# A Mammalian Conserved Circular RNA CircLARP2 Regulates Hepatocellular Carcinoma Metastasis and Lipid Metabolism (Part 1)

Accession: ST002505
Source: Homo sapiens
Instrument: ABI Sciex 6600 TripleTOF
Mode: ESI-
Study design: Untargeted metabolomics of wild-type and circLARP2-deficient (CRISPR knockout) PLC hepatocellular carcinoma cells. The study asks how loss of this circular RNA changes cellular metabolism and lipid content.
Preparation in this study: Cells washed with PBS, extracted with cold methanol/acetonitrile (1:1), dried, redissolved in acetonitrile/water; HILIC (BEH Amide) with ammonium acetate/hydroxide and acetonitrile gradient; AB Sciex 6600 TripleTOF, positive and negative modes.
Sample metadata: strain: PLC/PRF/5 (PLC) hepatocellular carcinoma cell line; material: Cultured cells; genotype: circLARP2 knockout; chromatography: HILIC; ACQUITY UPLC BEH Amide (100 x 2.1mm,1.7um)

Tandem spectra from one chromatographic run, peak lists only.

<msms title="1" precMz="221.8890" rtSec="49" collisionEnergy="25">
<mz>78.985 107.050 112.985 162.839 163.040 164.072 177.913 178.087 180.067 221.889</mz>
<intensity>45 123 50 406 68 39 36 156 999 94</intensity>
</msms>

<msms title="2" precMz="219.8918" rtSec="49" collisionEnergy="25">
<mz>91.021 92.927 100.039 101.024 128.071 129.866 160.842 172.061 176.075 219.892</mz>
<intensity>376 88 49 47 98 44 999 120 44 261</intensity>
</msms>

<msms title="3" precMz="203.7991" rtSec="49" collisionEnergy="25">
<mz>92.927 117.053 123.877 146.045 150.886 155.867 159.855 160.096 166.833 203.799</mz>
<intensity>854 585 680 999 471 554 534 385 556 816</intensity>
</msms>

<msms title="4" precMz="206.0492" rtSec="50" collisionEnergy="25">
<mz>92.927 94.924 125.873 146.045 148.043 157.863 161.850 164.072 168.066 206.050</mz>
<intensity>73 83 105 217 999 132 97 238 230 132</intensity>
</msms>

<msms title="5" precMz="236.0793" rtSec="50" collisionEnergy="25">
<mz>88.040 92.927 94.924 103.920 107.017 112.985 119.947 176.010 178.007 192.053</mz>
<intensity>416 108 677 47 87 75 51 51 58 999</intensity>
</msms>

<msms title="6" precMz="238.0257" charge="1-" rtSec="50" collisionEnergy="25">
<mz>102.956 180.067 202.049 238.026</mz>
<intensity>53 999 69 482</intensity>
</msms>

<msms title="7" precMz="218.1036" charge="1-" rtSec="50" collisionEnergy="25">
<mz>88.040 92.927 102.956 128.035 146.082 150.039 218.104</mz>
<intensity>999 529 36 52 372 30 654</intensity>
</msms>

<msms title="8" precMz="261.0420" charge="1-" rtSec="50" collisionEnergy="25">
<mz>203.053 203.083 225.065 261.042</mz>
<intensity>56 999 92 589</intensity>
</msms>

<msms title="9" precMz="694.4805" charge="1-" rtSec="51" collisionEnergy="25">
<mz>92.927 94.924 102.956 112.985 218.875 228.903 280.827 286.862 296.892 354.851</mz>
<intensity>839 504 715 446 605 458 300 999 591 336</intensity>
</msms>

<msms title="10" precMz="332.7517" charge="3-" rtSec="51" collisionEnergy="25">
<mz>112.985 180.973 192.049</mz>
<intensity>999 118 51</intensity>
</msms>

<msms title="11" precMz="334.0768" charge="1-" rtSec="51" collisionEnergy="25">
<mz>112.985 130.087 198.075</mz>
<intensity>999 49 81</intensity>
</msms>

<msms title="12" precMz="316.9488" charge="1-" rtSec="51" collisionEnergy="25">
<mz>112.985 180.973</mz>
<intensity>999 72</intensity>
</msms>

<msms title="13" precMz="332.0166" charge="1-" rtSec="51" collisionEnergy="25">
<mz>92.927 112.985 128.035 129.055 180.066 196.023 202.049 218.022 248.055 286.012</mz>
<intensity>100 424 552 135 999 371 538 125 716 87</intensity>
</msms>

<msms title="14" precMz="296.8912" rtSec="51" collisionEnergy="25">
<mz>92.927 102.956 160.915</mz>
<intensity>999 562 53</intensity>
</msms>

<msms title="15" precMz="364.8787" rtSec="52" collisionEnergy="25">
<mz>92.927 102.956 112.985 149.060 160.915 169.098 228.904 255.114 287.141 319.019</mz>
<intensity>999 834 484 95 159 281 365 67 290 79</intensity>
</msms>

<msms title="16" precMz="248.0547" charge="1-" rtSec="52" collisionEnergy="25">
<mz>112.985 163.040 180.067 202.049 248.055</mz>
<intensity>60 33 999 241 74</intensity>
</msms>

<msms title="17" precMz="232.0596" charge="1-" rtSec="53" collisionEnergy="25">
<mz>147.045 148.043 164.039 164.071</mz>
<intensity>77 32 81 999</intensity>
</msms>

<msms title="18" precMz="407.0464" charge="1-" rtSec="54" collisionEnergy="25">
<mz>102.956 112.985 118.051 186.039 187.042 203.083 225.065 238.932 271.071 293.054</mz>
<intensity>999 640 170 112 105 465 386 129 607 247</intensity>
</msms>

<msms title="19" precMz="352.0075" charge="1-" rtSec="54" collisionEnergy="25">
<mz>112.985 130.087 148.044 214.029 216.031</mz>
<intensity>349 174 937 325 999</intensity>
</msms>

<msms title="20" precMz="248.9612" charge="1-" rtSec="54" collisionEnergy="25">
<mz>112.985 181.050 181.070 203.082</mz>
<intensity>999 68 77 55</intensity>
</msms>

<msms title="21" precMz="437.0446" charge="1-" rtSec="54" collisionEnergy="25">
<mz>112.985 214.749 258.901 269.833 316.929 358.976 376.986 394.998 419.033 437.044</mz>
<intensity>58 143 57 63 999 583 344 98 77 101</intensity>
</msms>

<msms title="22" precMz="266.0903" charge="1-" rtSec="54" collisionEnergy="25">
<mz>89.024 100.040 101.024 112.985 115.020 119.034 130.087 131.037 134.047 198.074</mz>
<intensity>182 205 617 176 553 999 141 128 134 145</intensity>
</msms>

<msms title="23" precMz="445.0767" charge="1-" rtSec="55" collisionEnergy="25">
<mz>93.034 104.953 112.985 157.012 213.885 259.077 271.078 287.072 288.080 445.076</mz>
<intensity>424 103 146 465 55 166 260 580 578 999</intensity>
</msms>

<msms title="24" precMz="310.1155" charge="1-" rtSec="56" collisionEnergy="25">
<mz>89.024 119.034 165.980 242.177 264.021 264.159 301.906</mz>
<intensity>999 79 32 84 84 112 67</intensity>
</msms>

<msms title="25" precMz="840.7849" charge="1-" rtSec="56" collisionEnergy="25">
<mz>102.956 112.985 180.973 198.075 248.962 299.247 316.949 384.937 659.029</mz>
<intensity>156 920 424 200 999 155 286 188 135</intensity>
</msms>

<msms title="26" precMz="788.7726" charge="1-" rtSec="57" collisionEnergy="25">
<mz>106.942 112.985 157.012 180.973 216.783 248.961 264.935 316.949 364.242 502.721</mz>
<intensity>126 999 151 331 222 961 156 361 125 138</intensity>
</msms>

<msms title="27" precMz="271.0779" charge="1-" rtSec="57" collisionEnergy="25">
<mz>89.024 102.956 112.985 116.050 118.051 118.930 203.033 203.083 225.065 271.077</mz>
<intensity>47 151 36 32 127 42 31 839 260 999</intensity>
</msms>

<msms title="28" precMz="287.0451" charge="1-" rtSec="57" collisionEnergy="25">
<mz>118.050 118.930 149.061 169.098 203.083 218.983 241.040 255.117</mz>
<intensity>118 126 73 161 999 66 197 73</intensity>
</msms>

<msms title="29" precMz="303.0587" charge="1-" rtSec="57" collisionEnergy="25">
<mz>92.927 196.994 207.201 257.053 292.850</mz>
<intensity>149 486 150 999 136</intensity>
</msms>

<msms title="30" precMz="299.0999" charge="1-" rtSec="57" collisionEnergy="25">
<mz>154.947 196.994 239.042 257.053 299.100</mz>
<intensity>54 359 999 165 196</intensity>
</msms>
